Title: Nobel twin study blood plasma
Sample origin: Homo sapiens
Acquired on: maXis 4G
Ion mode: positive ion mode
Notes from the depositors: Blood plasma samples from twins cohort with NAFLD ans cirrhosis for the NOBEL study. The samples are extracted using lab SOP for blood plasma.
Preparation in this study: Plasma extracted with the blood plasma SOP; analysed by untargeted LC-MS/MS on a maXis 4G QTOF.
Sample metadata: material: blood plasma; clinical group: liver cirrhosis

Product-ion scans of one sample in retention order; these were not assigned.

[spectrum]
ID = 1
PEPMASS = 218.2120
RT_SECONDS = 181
Peak;mz;intensity
1;127.0439;7
2;136.9250;6
3;147.9987;7
4;149.0336;5
5;171.0081;5
6;177.0264;5
7;177.9490;5
8;184.0755;7
9;200.2045;9
10;218.2122;100

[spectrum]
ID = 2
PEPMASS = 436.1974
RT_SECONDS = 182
Peak;mz;intensity
1;184.0877;21
2;257.0733;24
3;260.1664;19
4;278.9339;21
5;299.0103;20
6;316.0464;20
7;329.0985;19
8;342.9999;21
9;351.0793;23
10;436.1933;100

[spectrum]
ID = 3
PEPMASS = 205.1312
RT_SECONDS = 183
Peak;mz;intensity
1;127.0055;5
2;131.9718;4
3;153.0342;3
4;159.1200;3
5;178.1245;9
6;182.0282;3
7;187.0982;4
8;196.1342;13
9;201.9965;4
10;205.1328;100

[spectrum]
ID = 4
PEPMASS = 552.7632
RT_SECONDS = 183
Peak;mz;intensity
1;115.9609;29
2;188.0847;21
3;225.1140;22
4;267.0020;21
5;377.8983;24
6;487.2201;23
7;498.4847;29
8;507.5009;70
9;526.9980;100
10;527.4925;40

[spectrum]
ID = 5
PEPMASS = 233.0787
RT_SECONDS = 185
Peak;mz;intensity
1;84.9592;10
2;123.0463;6
3;126.9756;6
4;149.9453;7
5;165.0908;6
6;175.0715;5
7;186.9846;7
8;191.0747;5
9;193.0132;5
10;233.0800;100

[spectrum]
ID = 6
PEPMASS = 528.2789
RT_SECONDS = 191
Peak;mz;intensity
1;86.0959;100
2;110.0746;33
3;130.0626;20
4;132.1006;57
5;170.0663;21
6;234.1248;29
7;348.9671;20
8;397.1874;21
9;437.2321;30
10;453.7264;22

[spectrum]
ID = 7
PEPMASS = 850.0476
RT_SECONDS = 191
Peak;mz;intensity
1;227.9254;9
2;247.9333;9
3;299.9249;10
4;411.9484;13
5;562.0068;10
6;675.9796;17
7;807.9999;100
8;809.0106;28
9;809.9976;8
10;850.0351;24

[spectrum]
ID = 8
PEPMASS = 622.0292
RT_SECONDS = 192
Peak;mz;intensity
1;245.9307;3
2;267.9395;4
3;269.9390;3
4;331.9480;3
5;393.9715;4
6;455.9853;4
7;477.9858;5
8;540.0026;10
9;558.0124;4
10;622.0289;100

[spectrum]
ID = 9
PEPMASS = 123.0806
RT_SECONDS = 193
Peak;mz;intensity
1;79.0531;16
2;93.0295;9
3;113.9631;11
4;123.0788;100

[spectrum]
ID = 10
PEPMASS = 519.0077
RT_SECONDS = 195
Peak;mz;intensity
1;197.9400;25
2;243.8683;18
3;255.1356;19
4;279.1995;20
5;327.9975;22
6;489.4907;25
7;498.4918;100
8;507.4987;92
9;509.2628;22
10;510.0171;18

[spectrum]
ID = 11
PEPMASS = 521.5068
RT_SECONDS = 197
Peak;mz;intensity
1;185.0840;13
2;234.1683;14
3;270.8944;13
4;301.0754;13
5;343.7840;13
6;398.0587;13
7;434.1276;15
8;498.4194;14
9;498.5022;31
10;507.4963;100

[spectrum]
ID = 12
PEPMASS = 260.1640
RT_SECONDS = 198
Peak;mz;intensity
1;132.9027;13
2;137.0955;16
3;153.0665;15
4;157.0630;15
5;172.8601;16
6;183.0820;21
7;194.9900;13
8;201.0441;16
9;254.0225;13
10;260.1670;100

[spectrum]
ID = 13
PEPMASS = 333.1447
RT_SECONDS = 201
Peak;mz;intensity
1;190.0860;22
2;190.1085;21
3;215.1173;23
4;217.0934;19
5;257.1321;24
6;291.1958;17
7;301.1155;31
8;315.1443;38
9;331.2139;17
10;333.1418;100

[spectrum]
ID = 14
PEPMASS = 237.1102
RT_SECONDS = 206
Peak;mz;intensity
1;119.0843;9
2;139.0428;9
3;154.9740;9
4;163.0703;12
5;172.9096;10
6;177.0917;31
7;178.0722;10
8;197.0105;10
9;201.0803;11
10;237.1119;100

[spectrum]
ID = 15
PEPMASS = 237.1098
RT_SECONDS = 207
Peak;mz;intensity
1;90.9695;13
2;159.0816;12
3;164.9834;10
4;171.0210;17
5;177.0071;15
6;177.0915;37
7;178.1253;16
8;179.1032;13
9;204.0064;13
10;237.1137;100

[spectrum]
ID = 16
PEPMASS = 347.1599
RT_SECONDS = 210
Peak;mz;intensity
1;101.0257;16
2;145.0823;11
3;184.9307;10
4;211.0520;11
5;215.1176;69
6;269.1371;11
7;315.1367;12
8;316.1331;20
9;345.2290;11
10;347.1630;100

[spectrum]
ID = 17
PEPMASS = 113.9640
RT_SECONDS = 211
Peak;mz;intensity
1;90.9464;39
2;113.9628;100

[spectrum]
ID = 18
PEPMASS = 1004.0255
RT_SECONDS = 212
Peak;mz;intensity
1;237.1233;8
2;273.1523;10
3;555.1642;9
4;580.2659;10
5;750.1729;8
6;871.0966;8
7;890.8398;7
8;943.9914;100
9;944.9850;28
10;946.0004;14

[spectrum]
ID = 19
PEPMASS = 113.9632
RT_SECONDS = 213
Peak;mz;intensity
1;90.9414;9
2;113.9639;100

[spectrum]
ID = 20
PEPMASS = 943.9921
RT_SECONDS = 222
Peak;mz;intensity
1;168.0556;7
2;210.8812;7
3;385.2101;8
4;402.8305;9
5;437.2061;7
6;483.9637;7
7;498.2589;8
8;790.0137;11
9;836.0430;7
10;943.9895;100

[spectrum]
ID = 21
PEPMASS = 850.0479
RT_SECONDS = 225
Peak;mz;intensity
1;212.9191;8
2;246.9185;6
3;359.9456;10
4;449.9433;5
5;543.9680;7
6;563.9802;7
7;583.9957;7
8;808.0042;100
9;809.0087;12
10;850.0579;11

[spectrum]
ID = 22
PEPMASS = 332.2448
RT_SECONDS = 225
Peak;mz;intensity
1;85.0274;100
2;130.0894;19
3;145.0429;21
4;146.0503;24
5;205.0312;18
6;210.0803;29
7;233.0402;22
8;255.1580;23
9;303.6814;28
10;324.1425;35

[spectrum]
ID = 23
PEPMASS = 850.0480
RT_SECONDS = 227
Peak;mz;intensity
1;227.9237;7
2;245.9381;15
3;412.8572;8
4;431.9520;5
5;504.4742;5
6;510.9326;5
7;675.9702;6
8;807.9999;100
9;809.0007;12
10;850.0546;23

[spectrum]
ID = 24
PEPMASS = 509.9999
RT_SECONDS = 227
Peak;mz;intensity
1;76.0399;22
2;123.0755;23
3;159.1196;28
4;163.1520;26
5;201.1660;29
6;257.0097;24
7;364.9700;28
8;412.2841;100
9;413.2987;31
10;508.2846;27

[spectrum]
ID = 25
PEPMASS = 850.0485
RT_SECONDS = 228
Peak;mz;intensity
1;210.9162;4
2;227.9326;4
3;284.9793;4
4;288.9323;5
5;568.2426;5
6;675.9941;7
7;808.0002;100
8;809.0073;22
9;810.0050;4
10;850.0424;15

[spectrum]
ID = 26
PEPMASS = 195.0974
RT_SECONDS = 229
Peak;mz;intensity
1;89.0618;27
2;95.0790;41
3;131.9730;25
4;135.0458;100
5;139.0757;26
6;167.9567;25
7;172.0033;37
8;177.1248;43
9;181.1232;21
10;195.1000;71

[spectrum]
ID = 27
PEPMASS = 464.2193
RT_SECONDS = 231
Peak;mz;intensity
1;122.1076;17
2;239.1269;17
3;271.1123;13
4;285.9664;13
5;297.1170;22
6;330.1651;21
7;371.0326;14
8;392.1823;13
9;441.1251;13
10;464.2228;100

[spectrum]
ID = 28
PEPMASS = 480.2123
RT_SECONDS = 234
Peak;mz;intensity
1;152.0670;22
2;193.9110;19
3;265.9456;19
4;273.1134;19
5;287.1370;42
6;299.1446;29
7;308.0505;16
8;392.1934;36
9;452.2192;51
10;480.2129;100

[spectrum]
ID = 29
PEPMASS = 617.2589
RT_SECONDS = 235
Peak;mz;intensity
1;225.1004;36
2;311.9414;37
3;333.1336;29
4;404.1771;30
5;437.2007;30
6;438.1944;36
7;480.2166;100
8;540.0204;78
9;582.2533;35
10;613.6083;29

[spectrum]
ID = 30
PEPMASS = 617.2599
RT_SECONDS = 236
Peak;mz;intensity
1;232.9268;56
2;245.9393;40
3;302.1265;38
4;303.1348;43
5;393.9707;49
6;478.1953;47
7;479.2054;49
8;480.2158;97
9;481.2248;42
10;540.0038;100

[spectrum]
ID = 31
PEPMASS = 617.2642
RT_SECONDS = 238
Peak;mz;intensity
1;227.9214;30
2;243.9415;30
3;411.9794;36
4;471.1594;28
5;477.9873;37
6;478.1886;45
7;479.2018;27
8;480.2216;92
9;540.0054;100
10;558.0222;28

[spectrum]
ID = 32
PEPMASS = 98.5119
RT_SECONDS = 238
Peak;mz;intensity
1;77.9982;55
2;87.0030;59
3;88.0211;16
4;96.0097;100

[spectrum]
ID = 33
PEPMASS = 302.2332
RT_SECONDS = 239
Peak;mz;intensity
1;84.9574;16
2;85.0279;52
3;161.0560;15
4;190.8480;17
5;194.9352;15
6;199.0846;19
7;225.0832;15
8;242.1395;15
9;257.2453;16
10;302.2367;100

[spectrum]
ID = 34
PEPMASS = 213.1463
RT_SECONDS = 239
Peak;mz;intensity
1;84.9589;19
2;85.0661;13
3;113.0583;13
4;113.0951;13
5;136.1234;15
6;149.9435;17
7;167.0980;16
8;194.0101;22
9;204.9407;18
10;213.1480;100

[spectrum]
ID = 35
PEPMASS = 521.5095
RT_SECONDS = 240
Peak;mz;intensity
1;298.1764;22
2;403.0473;21
3;417.1830;16
4;482.2701;26
5;498.4862;26
6;498.9941;19
7;507.4944;100
8;507.9974;22
9;508.5019;25
10;509.9939;29

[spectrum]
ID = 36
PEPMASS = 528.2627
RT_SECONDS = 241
Peak;mz;intensity
1;145.1041;4
2;149.0198;4
3;153.0588;3
4;182.0623;3
5;197.0813;100
6;198.0823;13
7;237.1135;9
8;335.1852;12
9;336.1922;5
10;528.2630;9

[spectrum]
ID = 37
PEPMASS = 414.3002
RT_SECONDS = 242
Peak;mz;intensity
1;125.0934;11
2;199.1474;11
3;213.1636;11
4;219.0735;8
5;267.1288;8
6;278.1013;8
7;322.2672;10
8;339.2672;16
9;412.2447;9
10;414.3042;100

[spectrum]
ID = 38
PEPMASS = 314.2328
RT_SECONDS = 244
Peak;mz;intensity
1;85.0270;30
2;135.1175;10
3;151.0776;54
4;189.0868;10
5;211.0630;12
6;270.1135;12
7;277.1594;17
8;299.1466;18
9;312.2082;13
10;314.2362;100

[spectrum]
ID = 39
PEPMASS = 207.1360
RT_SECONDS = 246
Peak;mz;intensity
1;75.0242;6
2;84.9615;14
3;107.0595;8
4;130.9997;9
5;131.0632;6
6;148.0386;9
7;179.0612;7
8;190.0900;14
9;191.0717;13
10;207.1383;100

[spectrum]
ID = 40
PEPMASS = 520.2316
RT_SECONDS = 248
Peak;mz;intensity
1;172.0747;6
2;185.0700;8
3;199.0862;30
4;282.1235;8
5;443.1724;38
6;444.1732;10
7;460.1971;82
8;461.1844;100
9;462.1868;26
10;478.2042;8

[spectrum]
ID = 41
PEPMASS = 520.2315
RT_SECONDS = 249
Peak;mz;intensity
1;184.0600;7
2;199.0854;19
3;241.0629;8
4;443.1680;42
5;444.1772;13
6;460.2000;100
7;461.1837;96
8;462.1867;36
9;478.2080;6
10;498.4892;10

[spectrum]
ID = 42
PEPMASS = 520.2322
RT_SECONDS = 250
Peak;mz;intensity
1;96.9193;16
2;199.0852;17
3;240.9541;15
4;443.1745;28
5;444.1779;17
6;460.1986;100
7;461.1896;89
8;462.1946;16
9;498.4920;23
10;507.4949;34

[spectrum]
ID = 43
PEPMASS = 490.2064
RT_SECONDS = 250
Peak;mz;intensity
1;197.0602;22
2;201.0908;20
3;229.0882;57
4;314.1768;50
5;442.7058;19
6;449.0206;21
7;460.1885;22
8;488.1866;44
9;488.2959;100
10;490.2008;56

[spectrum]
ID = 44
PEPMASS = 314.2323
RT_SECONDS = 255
Peak;mz;intensity
1;85.0276;65
2;133.0696;13
3;153.1043;13
4;201.0609;17
5;210.0863;13
6;239.1281;13
7;253.1059;19
8;255.1552;26
9;312.2113;16
10;314.2358;100

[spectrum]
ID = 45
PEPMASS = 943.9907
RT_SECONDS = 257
Peak;mz;intensity
1;82.9424;10
2;433.6653;7
3;554.2479;19
4;592.1859;10
5;621.1262;8
6;648.2699;9
7;758.1740;8
8;806.4330;9
9;890.1049;11
10;943.9839;100

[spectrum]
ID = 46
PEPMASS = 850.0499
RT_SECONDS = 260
Peak;mz;intensity
1;227.9296;14
2;277.8079;6
3;306.1548;5
4;326.0950;6
5;543.9509;6
6;689.5262;5
7;729.8783;6
8;808.0039;100
9;809.0062;23
10;850.0452;11

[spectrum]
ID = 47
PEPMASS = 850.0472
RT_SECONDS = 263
Peak;mz;intensity
1;248.9148;7
2;274.9611;6
3;299.9319;9
4;583.9601;6
5;701.6885;6
6;732.5324;6
7;769.2386;8
8;808.0023;100
9;809.0007;19
10;850.0408;15

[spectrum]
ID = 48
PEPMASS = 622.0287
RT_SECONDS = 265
Peak;mz;intensity
1;245.9371;6
2;309.2586;9
3;309.9470;6
4;325.1194;5
5;351.9557;5
6;393.9722;5
7;430.2929;6
8;448.3053;29
9;540.0141;9
10;622.0264;100

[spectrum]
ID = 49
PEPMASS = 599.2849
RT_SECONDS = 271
Peak;mz;intensity
1;192.0809;15
2;225.1031;25
3;253.1332;23
4;254.1401;19
5;267.1114;15
6;299.1406;100
7;300.1472;26
8;420.1632;18
9;582.2513;43
10;599.2919;76

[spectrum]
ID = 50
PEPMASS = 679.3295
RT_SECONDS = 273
Peak;mz;intensity
1;192.1045;100
2;217.0963;14
3;254.1410;14
4;301.1529;17
5;343.1630;21
6;345.1462;19
7;385.1841;13
8;389.1702;29
9;487.4829;13
10;555.2445;18

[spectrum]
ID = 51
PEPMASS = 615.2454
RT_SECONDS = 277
Peak;mz;intensity
1;212.0840;23
2;329.1242;31
3;329.1940;18
4;341.9992;18
5;383.2931;29
6;442.3196;20
7;445.1440;29
8;581.2289;23
9;582.2542;100
10;583.2404;40

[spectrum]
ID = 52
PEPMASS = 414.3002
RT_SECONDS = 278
Peak;mz;intensity
1;121.0985;21
2;142.9387;44
3;187.1482;21
4;199.1471;23
5;215.1822;23
6;255.2145;27
7;339.2660;88
8;353.1815;38
9;412.2398;21
10;414.3040;100

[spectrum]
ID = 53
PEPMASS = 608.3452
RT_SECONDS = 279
Peak;mz;intensity
1;202.1665;13
2;253.1933;16
3;292.1922;17
4;297.2598;12
5;321.2526;38
6;339.2708;25
7;414.3016;100
8;415.3077;82
9;431.1273;14
10;535.1925;15

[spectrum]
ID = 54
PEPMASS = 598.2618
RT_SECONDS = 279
Peak;mz;intensity
1;126.0251;25
2;144.0619;21
3;227.1153;36
4;252.1121;29
5;287.1444;27
6;299.1365;21
7;459.2007;21
8;466.8132;20
9;584.3499;20
10;598.2695;100

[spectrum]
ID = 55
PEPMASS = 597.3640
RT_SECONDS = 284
Peak;mz;intensity
1;255.1124;13
2;331.1307;13
3;367.2955;15
4;385.3119;22
5;466.1987;12
6;486.2537;12
7;504.2619;100
8;505.2617;19
9;510.2727;13
10;594.3688;31

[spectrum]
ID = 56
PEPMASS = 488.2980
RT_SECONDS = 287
Peak;mz;intensity
1;110.1026;11
2;185.1337;11
3;235.9471;13
4;367.2419;12
5;395.2063;11
6;413.2726;10
7;452.2509;11
8;453.7368;12
9;486.2007;12
10;488.2924;100

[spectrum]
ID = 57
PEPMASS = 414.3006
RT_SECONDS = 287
Peak;mz;intensity
1;135.1165;29
2;214.1100;17
3;215.1827;20
4;312.8971;20
5;321.2149;16
6;339.2637;24
7;369.0311;18
8;391.0778;17
9;412.2841;25
10;414.3045;100

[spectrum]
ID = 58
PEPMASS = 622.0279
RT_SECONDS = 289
Peak;mz;intensity
1;201.1633;5
2;245.9385;4
3;289.9419;5
4;339.2686;5
5;414.3062;24
6;415.3023;4
7;432.3135;13
8;477.9816;5
9;540.0126;7
10;622.0304;100

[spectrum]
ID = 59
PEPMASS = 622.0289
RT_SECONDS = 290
Peak;mz;intensity
1;76.0407;6
2;227.9255;5
3;228.9109;5
4;287.9479;5
5;339.2713;17
6;414.3045;16
7;432.3095;63
8;450.3207;26
9;540.0066;9
10;622.0309;100

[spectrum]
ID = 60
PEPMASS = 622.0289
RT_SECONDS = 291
Peak;mz;intensity
1;76.0392;10
2;161.1316;7
3;339.2693;31
4;357.2793;7
5;414.2988;22
6;432.3109;100
7;433.3149;10
8;450.3228;61
9;540.0133;7
10;622.0289;92

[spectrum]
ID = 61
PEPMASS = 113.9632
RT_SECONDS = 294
Peak;mz;intensity
1;100.0160;11
2;113.9641;100

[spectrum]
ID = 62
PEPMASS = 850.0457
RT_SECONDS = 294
Peak;mz;intensity
1;120.0827;8
2;129.1015;9
3;210.9184;9
4;245.9335;8
5;261.9604;8
6;675.9798;11
7;808.0025;100
8;809.0099;13
9;810.0180;9
10;850.0472;24

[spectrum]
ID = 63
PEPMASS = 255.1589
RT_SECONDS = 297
Peak;mz;intensity
1;125.0950;4
2;137.0909;4
3;139.0747;4
4;149.0990;4
5;149.1350;4
6;193.1556;4
7;195.1392;100
8;196.1424;22
9;237.1498;7
10;255.1609;65

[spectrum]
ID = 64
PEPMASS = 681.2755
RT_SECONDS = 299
Peak;mz;intensity
1;238.0968;12
2;245.0840;16
3;276.0635;12
4;299.1379;100
5;300.1440;13
6;380.9933;13
7;429.1685;98
8;430.1724;12
9;431.1680;17
10;435.0342;14

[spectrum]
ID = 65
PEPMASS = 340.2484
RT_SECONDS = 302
Peak;mz;intensity
1;79.0534;13
2;85.0290;60
3;137.1352;8
4;144.1040;16
5;145.1206;7
6;157.0480;6
7;190.1642;7
8;207.1441;8
9;338.1059;7
10;340.2517;100

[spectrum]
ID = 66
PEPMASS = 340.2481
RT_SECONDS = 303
Peak;mz;intensity
1;85.0282;20
2;115.9941;8
3;135.1156;7
4;143.1157;8
5;179.1429;7
6;261.1401;10
7;312.1142;9
8;319.0875;11
9;325.1703;8
10;340.2505;100

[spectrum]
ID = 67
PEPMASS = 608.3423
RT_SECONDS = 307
Peak;mz;intensity
1;133.1019;16
2;149.1313;22
3;213.1438;17
4;229.1562;17
5;240.1665;17
6;321.2613;29
7;334.2444;22
8;338.0174;17
9;414.2982;100
10;415.3015;53

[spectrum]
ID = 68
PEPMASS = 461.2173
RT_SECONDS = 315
Peak;mz;intensity
1;184.0737;39
2;197.0976;36
3;215.1070;45
4;243.1383;44
5;267.1731;85
6;268.1801;37
7;285.1846;100
8;387.1350;38
9;415.1458;46
10;459.1332;96

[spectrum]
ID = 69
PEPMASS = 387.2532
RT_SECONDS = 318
Peak;mz;intensity
1;109.0999;24
2;155.0919;16
3;159.1178;32
4;199.0823;11
5;201.1257;12
6;245.1511;17
7;351.2293;14
8;369.2397;35
9;370.2393;25
10;387.2494;100

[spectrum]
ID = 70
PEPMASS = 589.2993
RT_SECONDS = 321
Peak;mz;intensity
1;97.0996;17
2;146.0985;21
3;199.0272;28
4;206.1380;18
5;319.0186;21
6;395.2589;26
7;413.2593;31
8;465.1995;17
9;496.1915;18
10;589.3040;100

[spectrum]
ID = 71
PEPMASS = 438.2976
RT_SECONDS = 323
Peak;mz;intensity
1;170.1170;3
2;184.0715;5
3;207.0919;7
4;208.0967;3
5;227.1758;3
6;235.0968;13
7;365.0751;3
8;383.2906;2
9;419.1411;3
10;438.2968;100

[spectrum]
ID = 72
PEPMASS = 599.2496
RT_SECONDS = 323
Peak;mz;intensity
1;137.1336;12
2;172.0734;12
3;257.1321;17
4;285.1183;15
5;438.2975;22
6;472.2736;15
7;548.0929;12
8;571.2348;12
9;581.2454;25
10;599.2568;100

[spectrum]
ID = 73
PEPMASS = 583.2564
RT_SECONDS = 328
Peak;mz;intensity
1;181.0896;8
2;238.1088;12
3;253.1339;9
4;297.1245;74
5;298.1334;8
6;374.1618;8
7;435.1793;9
8;510.2186;8
9;581.2149;8
10;583.2592;100

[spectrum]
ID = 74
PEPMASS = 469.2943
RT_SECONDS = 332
Peak;mz;intensity
1;147.1158;9
2;339.2698;13
3;408.2541;9
4;414.3018;100
5;415.3055;36
6;432.3113;38
7;433.3136;7
8;450.3247;15
9;452.2479;14
10;454.2907;13

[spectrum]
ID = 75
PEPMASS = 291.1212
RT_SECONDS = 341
Peak;mz;intensity
1;121.0979;9
2;148.0058;8
3;203.9988;8
4;209.0876;11
5;223.0717;11
6;260.0645;8
7;261.1148;11
8;273.1138;9
9;281.0456;10
10;291.1231;100

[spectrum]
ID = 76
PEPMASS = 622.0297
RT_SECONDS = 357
Peak;mz;intensity
1;109.1018;4
2;147.1140;4
3;253.1970;14
4;271.2090;8
5;339.0716;7
6;448.2466;6
7;477.9938;6
8;540.0187;5
9;558.0226;5
10;622.0311;100

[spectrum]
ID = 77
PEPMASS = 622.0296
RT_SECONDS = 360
Peak;mz;intensity
1;210.9154;4
2;212.9144;4
3;229.9224;4
4;243.9393;5
5;267.9416;4
6;277.1947;4
7;331.9467;4
8;393.9655;5
9;540.0076;16
10;622.0306;100

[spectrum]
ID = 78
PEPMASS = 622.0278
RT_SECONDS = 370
Peak;mz;intensity
1;229.9205;6
2;247.9308;6
3;255.2143;22
4;290.9254;5
5;393.9638;5
6;437.1975;11
7;449.2543;6
8;450.2494;5
9;540.0007;12
10;622.0319;100

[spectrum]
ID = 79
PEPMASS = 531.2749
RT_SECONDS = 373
Peak;mz;intensity
1;92.0557;15
2;118.0880;32
3;119.0846;100
4;121.0921;12
5;133.0635;14
6;207.0999;14
7;229.0307;12
8;307.1245;13
9;437.1942;26
10;531.2772;20

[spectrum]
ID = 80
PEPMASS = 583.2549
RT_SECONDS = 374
Peak;mz;intensity
1;213.1040;10
2;297.1252;15
3;314.1326;8
4;437.1919;9
5;451.2157;10
6;509.2210;11
7;510.2353;13
8;511.2234;10
9;581.2370;20
10;583.2578;100

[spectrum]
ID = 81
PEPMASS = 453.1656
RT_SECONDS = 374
Peak;mz;intensity
1;163.0564;9
2;192.0647;11
3;203.0559;15
4;207.0915;100
5;208.0950;20
6;235.0967;20
7;259.0560;9
8;451.1288;10
9;451.1673;20
10;453.1602;25

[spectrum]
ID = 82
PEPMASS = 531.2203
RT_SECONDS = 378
Peak;mz;intensity
1;83.9308;19
2;111.1174;20
3;131.9906;15
4;309.1897;27
5;355.1824;31
6;357.1945;18
7;498.4921;16
8;516.5057;15
9;529.3209;16
10;531.2231;100

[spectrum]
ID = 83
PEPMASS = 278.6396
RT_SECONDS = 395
Peak;mz;intensity
1;104.1068;48
2;112.9913;40
3;125.0018;52
4;133.0224;31
5;133.0624;36
6;184.0717;100
7;210.9804;35
8;237.0210;33
9;239.0375;32
10;261.0407;31

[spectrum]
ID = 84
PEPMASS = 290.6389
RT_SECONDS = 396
Peak;mz;intensity
1;86.0960;28
2;104.1049;82
3;112.9907;35
4;136.9291;46
5;162.9465;31
6;175.0481;26
7;180.9532;37
8;184.0722;100
9;240.1007;37
10;247.1285;32

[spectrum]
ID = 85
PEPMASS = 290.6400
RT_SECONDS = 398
Peak;mz;intensity
1;132.9987;57
2;153.1155;58
3;176.9602;68
4;182.1289;60
5;214.1211;100
6;220.9213;70
7;227.9606;58
8;243.0172;85
9;251.8033;58
10;263.2093;70

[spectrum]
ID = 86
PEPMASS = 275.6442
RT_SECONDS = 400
Peak;mz;intensity
1;121.0985;39
2;137.1103;38
3;139.0338;28
4;181.1248;26
5;184.0550;29
6;184.0728;29
7;240.1010;100
8;256.0057;61
9;265.1305;26
10;266.7097;27

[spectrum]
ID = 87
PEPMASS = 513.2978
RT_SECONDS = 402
Peak;mz;intensity
1;86.0953;18
2;104.1068;100
3;146.9811;21
4;184.0737;31
5;311.2573;14
6;457.2318;81
7;458.2368;19
8;476.3084;6
9;511.3223;11
10;513.2968;43

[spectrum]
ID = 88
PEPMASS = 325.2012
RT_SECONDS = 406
Peak;mz;intensity
1;153.0527;21
2;163.1091;11
3;191.1044;15
4;209.1177;100
5;237.1119;91
6;238.1130;22
7;251.1285;30
8;252.1306;12
9;269.1394;75
10;325.2032;94

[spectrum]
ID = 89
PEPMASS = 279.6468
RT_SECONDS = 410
Peak;mz;intensity
1;86.0961;20
2;104.1075;19
3;112.9894;16
4;118.9207;14
5;124.9999;37
6;136.9324;16
7;180.9567;19
8;184.0737;52
9;240.1002;100
10;241.1047;14

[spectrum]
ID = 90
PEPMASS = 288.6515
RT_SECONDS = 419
Peak;mz;intensity
1;155.0124;22
2;166.0625;23
3;181.0268;28
4;184.0726;100
5;196.9331;22
6;206.9499;26
7;214.9403;53
8;237.9956;65
9;241.0920;29
10;256.0026;33

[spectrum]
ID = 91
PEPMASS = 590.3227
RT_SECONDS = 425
Peak;mz;intensity
1;104.1077;49
2;121.0991;16
3;136.0800;11
4;146.9823;12
5;155.9780;14
6;385.2835;14
7;450.9009;12
8;531.2436;32
9;532.2480;19
10;590.3285;100

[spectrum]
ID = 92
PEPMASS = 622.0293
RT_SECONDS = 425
Peak;mz;intensity
1;104.1062;4
2;227.9266;4
3;245.9322;4
4;246.9195;6
5;290.9235;5
6;363.2916;11
7;393.9628;5
8;477.9875;6
9;539.9954;9
10;622.0281;100

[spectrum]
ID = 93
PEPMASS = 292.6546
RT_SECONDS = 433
Peak;mz;intensity
1;79.0614;40
2;184.0736;42
3;209.9443;37
4;235.1670;36
5;240.0980;100
6;241.1094;43
7;270.1155;42
8;275.1973;35
9;277.1103;33
10;284.1595;35

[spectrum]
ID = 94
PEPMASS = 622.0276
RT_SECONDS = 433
Peak;mz;intensity
1;192.9515;3
2;267.9384;4
3;274.9346;4
4;289.2448;6
5;329.9553;4
6;345.2084;4
7;363.2932;12
8;364.2897;7
9;393.9740;6
10;622.0281;100

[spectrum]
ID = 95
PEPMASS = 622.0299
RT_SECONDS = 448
Peak;mz;intensity
1;184.0744;6
2;245.9383;5
3;339.2874;8
4;357.0609;7
5;363.2831;8
6;393.9678;5
7;441.2354;10
8;477.9802;4
9;539.9992;8
10;622.0290;100

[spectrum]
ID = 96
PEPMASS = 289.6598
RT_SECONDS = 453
Peak;mz;intensity
1;81.0709;12
2;86.0959;22
3;104.1061;19
4;180.9569;15
5;184.0732;62
6;214.9395;17
7;238.1170;12
8;240.1001;100
9;256.0021;33
10;258.0031;14

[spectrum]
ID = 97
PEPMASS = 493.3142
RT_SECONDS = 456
Peak;mz;intensity
1;86.0969;5
2;104.1067;7
3;124.9996;4
4;127.0352;2
5;166.0618;2
6;184.0737;37
7;185.0778;2
8;478.3265;4
9;491.3070;2
10;493.3133;100

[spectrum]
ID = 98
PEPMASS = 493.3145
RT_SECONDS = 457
Peak;mz;intensity
1;86.0974;8
2;104.1070;31
3;124.9983;19
4;184.0734;100
5;185.0712;3
6;313.2738;6
7;382.2008;3
8;478.3277;6
9;491.3265;4
10;493.3147;77

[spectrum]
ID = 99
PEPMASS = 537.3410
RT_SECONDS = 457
Peak;mz;intensity
1;104.1058;24
2;154.9419;12
3;184.0729;14
4;340.2241;11
5;498.4937;18
6;501.2004;8
7;534.3566;8
8;535.3331;30
9;535.8268;19
10;537.3420;100

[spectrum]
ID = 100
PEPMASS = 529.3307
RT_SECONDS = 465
Peak;mz;intensity
1;86.0956;25
2;104.1072;80
3;146.9842;21
4;162.9486;10
5;327.2904;19
6;471.2870;55
7;472.2890;23
8;473.2628;100
9;474.2703;10
10;529.3359;23

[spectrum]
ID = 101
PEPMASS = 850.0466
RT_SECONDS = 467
Peak;mz;intensity
1;104.1058;10
2;184.0714;14
3;299.9276;14
4;394.1808;10
5;519.2846;9
6;675.9853;17
7;808.0067;100
8;808.9944;22
9;809.9991;10
10;850.0416;18

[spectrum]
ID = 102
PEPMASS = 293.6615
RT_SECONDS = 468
Peak;mz;intensity
1;86.0959;68
2;104.1062;69
3;118.9243;46
4;125.0001;80
5;136.9320;100
6;166.0624;53
7;184.0722;80
8;237.1113;42
9;240.0992;72
10;264.1200;45

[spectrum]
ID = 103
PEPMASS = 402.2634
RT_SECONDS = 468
Peak;mz;intensity
1;85.0294;21
2;124.9999;12
3;146.0952;11
4;158.0973;17
5;159.1037;31
6;287.1863;25
7;365.2091;13
8;399.7756;15
9;400.3399;62
10;402.2630;100

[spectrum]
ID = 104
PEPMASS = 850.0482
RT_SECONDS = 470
Peak;mz;intensity
1;104.1099;22
2;164.9628;10
3;183.0999;10
4;245.9385;19
5;526.3237;9
6;573.6748;8
7;651.2938;10
8;675.9905;11
9;807.9980;100
10;808.9873;18

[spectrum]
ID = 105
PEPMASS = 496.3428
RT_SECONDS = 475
Peak;mz;intensity
1;86.0587;17
2;86.0957;24
3;104.1069;55
4;124.9972;26
5;181.0223;22
6;184.0719;72
7;478.2959;11
8;478.3242;11
9;494.3580;100
10;496.3407;91

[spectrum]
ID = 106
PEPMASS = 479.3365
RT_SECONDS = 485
Peak;mz;intensity
1;155.0112;3
2;310.3111;14
3;311.3139;5
4;341.3057;100
5;342.3102;14
6;343.3095;3
7;421.2710;6
8;461.3225;3
9;464.3141;22
10;465.3102;4

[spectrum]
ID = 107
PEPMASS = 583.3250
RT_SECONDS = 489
Peak;mz;intensity
1;95.0846;17
2;155.0105;100
3;184.0764;41
4;297.1248;33
5;341.3028;53
6;342.3036;19
7;421.2646;33
8;429.3271;20
9;565.3078;37
10;580.4039;18

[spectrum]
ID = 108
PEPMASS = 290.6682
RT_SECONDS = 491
Peak;mz;intensity
1;93.0719;45
2;104.1060;37
3;111.1155;50
4;112.9898;50
5;137.0916;48
6;163.0141;38
7;184.0707;81
8;210.9695;100
9;237.9933;55
10;266.1701;42

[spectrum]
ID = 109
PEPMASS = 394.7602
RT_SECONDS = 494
Peak;mz;intensity
1;149.0350;23
2;240.1043;19
3;258.0399;20
4;282.1655;24
5;291.1705;100
6;299.6725;96
7;300.1773;45
8;311.6860;23
9;341.2396;21
10;359.2472;20

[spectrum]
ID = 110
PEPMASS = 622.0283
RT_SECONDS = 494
Peak;mz;intensity
1;104.1067;9
2;184.0716;35
3;227.9321;7
4;245.9335;8
5;290.6832;7
6;319.2319;6
7;539.9902;6
8;558.0156;5
9;562.3327;6
10;622.0306;100

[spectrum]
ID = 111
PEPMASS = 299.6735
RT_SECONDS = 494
Peak;mz;intensity
1;95.0465;21
2;95.0850;32
3;97.1033;54
4;115.0761;20
5;116.0858;20
6;118.9204;25
7;139.0341;29
8;184.0720;33
9;282.1660;36
10;299.6725;100

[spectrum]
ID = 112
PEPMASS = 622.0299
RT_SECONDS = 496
Peak;mz;intensity
1;184.0727;18
2;227.9316;7
3;229.9247;5
4;248.9127;6
5;290.0026;6
6;319.2290;6
7;413.9737;7
8;475.9947;6
9;540.0080;17
10;622.0319;100

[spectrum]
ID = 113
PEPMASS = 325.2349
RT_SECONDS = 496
Peak;mz;intensity
1;79.0556;8
2;81.0688;27
3;123.1180;13
4;166.1732;8
5;175.9912;8
6;259.0833;8
7;275.1940;8
8;299.6728;7
9;303.2623;9
10;325.2379;100

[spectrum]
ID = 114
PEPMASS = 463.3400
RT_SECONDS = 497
Peak;mz;intensity
1;147.1166;12
2;151.1137;11
3;165.0926;25
4;184.0740;21
5;275.2129;13
6;293.2432;17
7;401.3177;12
8;447.3471;24
9;461.3292;24
10;463.3405;100

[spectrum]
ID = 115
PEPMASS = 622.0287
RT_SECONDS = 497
Peak;mz;intensity
1;184.0716;13
2;229.9191;5
3;256.8959;5
4;269.9358;6
5;287.9442;6
6;289.9438;5
7;331.9544;8
8;455.9937;5
9;540.0001;10
10;622.0302;100

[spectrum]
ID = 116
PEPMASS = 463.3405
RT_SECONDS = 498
Peak;mz;intensity
1;81.0661;26
2;135.1159;55
3;165.0888;46
4;253.0892;26
5;273.2211;26
6;429.3457;25
7;443.3565;30
8;447.3430;35
9;461.3263;100
10;463.3376;55

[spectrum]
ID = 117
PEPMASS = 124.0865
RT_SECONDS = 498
Peak;mz;intensity
1;100.0255;4
2;124.0858;100

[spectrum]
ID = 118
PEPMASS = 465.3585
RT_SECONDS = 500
Peak;mz;intensity
1;165.0915;81
2;166.0925;36
3;184.0737;42
4;294.3174;100
5;317.2512;28
6;431.3290;25
7;447.3399;39
8;450.3316;41
9;463.3074;29
10;463.3406;84
